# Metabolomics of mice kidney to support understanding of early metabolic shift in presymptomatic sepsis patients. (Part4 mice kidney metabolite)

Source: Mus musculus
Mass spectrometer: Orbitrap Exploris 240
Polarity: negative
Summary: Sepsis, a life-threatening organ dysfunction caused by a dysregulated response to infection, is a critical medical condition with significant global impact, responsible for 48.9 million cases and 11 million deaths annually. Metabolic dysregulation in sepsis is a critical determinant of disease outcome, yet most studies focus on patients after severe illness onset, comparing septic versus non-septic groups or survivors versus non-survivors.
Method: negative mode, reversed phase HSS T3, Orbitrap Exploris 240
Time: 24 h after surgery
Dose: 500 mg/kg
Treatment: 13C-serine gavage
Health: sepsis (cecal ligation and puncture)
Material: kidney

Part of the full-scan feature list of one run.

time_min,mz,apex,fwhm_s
5.81,370.002,8.6e4,3
5.81,359.974,6.7e4,3
5.81,385.008,6.5e4,4
5.81,331.141,5.4e4,3
5.81,361.970,4.7e4,3
5.81,380.182,4.5e4,4
5.82,247.112,2.6e5,3
5.82,272.162,1.4e5,3
5.82,204.124,6.3e4,3
5.82,568.284,5.9e4,3
5.83,358.198,2.1e5,3
5.83,286.177,1.2e5,3
5.83,560.775,9.3e4,3
5.83,402.178,6.3e4,3
5.84,245.114,1.4e5,3
5.84,205.840,1.3e5,15
5.84,456.294,9.5e4,3
5.84,227.104,7.1e4,3
5.84,332.031,6.2e4,3
5.84,255.822,5.7e4,15
5.84,322.003,5.3e4,3
5.84,311.974,4.6e4,3
5.85,366.015,9.7e4,3
5.85,355.987,9.6e4,3
5.85,344.182,6.8e4,2
5.85,549.235,5.8e4,3
5.85,238.875,5.6e4,19
5.85,129.867,4.4e4,15
5.87,327.986,2.1e5,3
5.87,301.050,1.2e5,3
5.87,300.041,8.9e4,3
5.87,291.021,7.8e4,3
5.87,326.997,7.5e4,3
5.87,595.357,7.4e4,3
5.87,290.013,6.9e4,3
5.87,371.230,6.6e4,3
5.87,269.112,6.1e4,3
5.87,303.050,5.5e4,3
5.87,305.081,5.5e4,3
5.87,414.034,5.0e4,3
